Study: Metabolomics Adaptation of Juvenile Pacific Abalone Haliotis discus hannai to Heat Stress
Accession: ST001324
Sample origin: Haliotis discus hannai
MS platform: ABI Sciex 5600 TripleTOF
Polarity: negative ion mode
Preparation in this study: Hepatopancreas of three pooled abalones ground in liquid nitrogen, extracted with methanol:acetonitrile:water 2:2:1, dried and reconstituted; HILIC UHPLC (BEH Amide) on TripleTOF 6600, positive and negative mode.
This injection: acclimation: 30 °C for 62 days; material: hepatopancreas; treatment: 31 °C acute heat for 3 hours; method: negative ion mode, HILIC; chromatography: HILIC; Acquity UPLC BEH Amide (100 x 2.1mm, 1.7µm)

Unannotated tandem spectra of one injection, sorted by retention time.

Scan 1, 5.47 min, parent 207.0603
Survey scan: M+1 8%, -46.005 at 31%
m/z;Abund
41.0056;33
56.9962;67
59.0147;67
71.0128;100
75.0050;67
82.9772;67
85.0264;67
87.0087;67
99.0062;67
101.0229;67

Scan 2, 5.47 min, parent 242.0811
m/z;Abund
59.0147;50
61.9865;100
67.0308;50
79.9548;50
80.9657;43
83.0553;43
84.9758;43
94.9858;50
124.0100;100
136.0067;100

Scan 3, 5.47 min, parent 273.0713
m/z;Abund
42.0005;3
59.0136;32
82.9759;17
111.0010;3
130.0857;7
146.0704;3
181.0106;3
188.9400;100
213.1201;3
214.1162;3

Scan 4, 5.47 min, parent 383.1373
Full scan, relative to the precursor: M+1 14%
m/z;Abund
40.0208;43
59.0158;50
78.9189;50
79.9598;43
113.0208;100
125.0198;50
173.0366;50
174.9830;50
334.8738;50
339.1537;50

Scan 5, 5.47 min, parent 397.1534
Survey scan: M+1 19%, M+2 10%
m/z;Abund
59.0136;16
89.0219;95
101.0257;8
113.0297;16
127.0455;16
145.0531;16
188.9400;24
216.9944;16
228.9247;100
235.0763;16

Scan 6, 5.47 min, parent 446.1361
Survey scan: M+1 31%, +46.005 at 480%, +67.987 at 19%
m/z;Abund
61.9965;100
94.9762;43
100.0408;43
100.9833;43
118.9837;43
128.0342;43
140.0383;43
143.0443;100
339.9669;50
384.8607;50

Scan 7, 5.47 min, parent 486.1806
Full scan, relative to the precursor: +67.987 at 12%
m/z;Abund
59.0147;29
61.9898;100
99.0006;29
100.9777;29
115.0421;29
141.0228;33
228.9821;67
284.1117;33
341.9987;33
400.8508;67

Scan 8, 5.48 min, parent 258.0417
m/z;Abund
42.0033;43
61.9909;43
83.0553;100
88.0408;43
93.9736;43
121.0235;43
130.0905;43
131.0878;50
134.0162;43
239.9557;50

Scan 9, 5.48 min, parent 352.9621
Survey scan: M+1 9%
m/z;Abund
82.9734;1
188.9381;100
270.9415;9

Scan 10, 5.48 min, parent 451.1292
m/z;Abund
59.0125;14
113.0222;7
141.0145;22
157.0123;10
188.9361;10
204.9667;100
225.1577;7
246.9789;91
286.9707;81
289.0528;36

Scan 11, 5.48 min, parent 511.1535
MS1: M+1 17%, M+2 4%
m/z;Abund
59.0147;14
135.0300;58
141.0145;5
157.0175;8
246.9811;5
286.9755;10
289.0504;35
429.1164;32
451.1019;100
451.3228;74

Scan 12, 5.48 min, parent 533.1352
m/z;Abund
59.0147;6
135.0333;6
141.0161;9
204.9667;15
246.9767;36
286.9707;100
328.9851;68
352.9376;15
368.9747;25
451.1049;24

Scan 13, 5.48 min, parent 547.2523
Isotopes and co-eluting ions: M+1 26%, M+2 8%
m/z;Abund
59.0168;32
100.0014;32
139.0853;64
141.0128;32
183.0791;64
184.0464;48
209.0570;32
227.0658;100
400.8676;48
506.8222;64

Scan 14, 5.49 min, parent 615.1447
m/z;Abund
141.0228;6
246.9789;20
286.9779;20
289.0528;6
328.9800;100
352.9428;6
368.9720;48
410.9867;46
450.9825;10
451.0989;23

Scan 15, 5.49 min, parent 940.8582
m/z;Abund
59.0147;9
141.0178;32
246.9767;11
328.9825;32
410.9753;100
657.2507;11
694.7866;11
776.8070;54
816.7693;11
858.8126;95

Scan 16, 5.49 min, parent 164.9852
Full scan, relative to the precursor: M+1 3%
m/z;Abund
59.0147;100

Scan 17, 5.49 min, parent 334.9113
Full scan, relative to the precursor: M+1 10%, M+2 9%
m/z;Abund
59.0125;3
88.0395;5
89.0444;5
162.9631;5
188.9361;100
190.9484;5
202.9557;3
206.9472;3
228.9289;42
294.9022;50

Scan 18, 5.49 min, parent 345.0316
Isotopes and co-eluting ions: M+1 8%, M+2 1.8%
m/z;Abund
59.0136;74
99.0061;11
141.0161;100

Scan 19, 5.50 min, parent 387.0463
m/z;Abund
59.0147;36
141.0161;100

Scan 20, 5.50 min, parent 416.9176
m/z;Abund
59.0136;23
89.0431;4
141.0178;86
188.9400;10
228.9310;100
270.9392;8
294.9022;43
310.9334;25
334.8943;29
400.8648;6

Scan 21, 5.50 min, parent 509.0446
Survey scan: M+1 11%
m/z;Abund
59.0125;6
99.0076;2
141.0145;100
181.0105;3
223.0182;23
246.9877;5
263.0085;6
305.0220;4
328.9774;2
345.0174;3

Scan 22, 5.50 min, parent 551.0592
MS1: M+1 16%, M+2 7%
m/z;Abund
59.0136;5
141.0161;100
223.0203;26
305.0220;19
387.0196;1

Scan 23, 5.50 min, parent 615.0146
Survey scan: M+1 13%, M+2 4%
m/z;Abund
59.0158;3
88.0421;3
141.0128;15
246.9789;32
286.9755;14
328.9774;100
368.9774;43
410.9781;48
450.9766;15
451.1049;6

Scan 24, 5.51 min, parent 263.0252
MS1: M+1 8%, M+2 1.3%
m/z;Abund
59.0136;100
99.0062;4
141.0146;4

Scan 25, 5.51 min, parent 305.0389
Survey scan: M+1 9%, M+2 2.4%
m/z;Abund
59.0147;100
83.0118;1
141.0162;27

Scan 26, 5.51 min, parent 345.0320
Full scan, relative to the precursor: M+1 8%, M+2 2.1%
m/z;Abund
59.0136;76
99.0062;7
141.0162;100

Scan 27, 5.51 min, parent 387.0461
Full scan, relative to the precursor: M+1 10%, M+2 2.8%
m/z;Abund
59.0136;39
141.0179;100

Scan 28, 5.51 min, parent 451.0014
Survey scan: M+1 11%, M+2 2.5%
m/z;Abund
59.0147;7
141.0146;33
204.9689;100
218.0018;3
225.1705;3
246.9791;95
268.9560;3
270.9371;3
286.9757;60
328.9803;4

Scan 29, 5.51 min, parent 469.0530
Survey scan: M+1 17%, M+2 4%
m/z;Abund
59.0136;9
141.0162;100
223.0184;5

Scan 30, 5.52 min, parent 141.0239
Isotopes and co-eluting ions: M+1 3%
m/z;Abund
59.0158;100
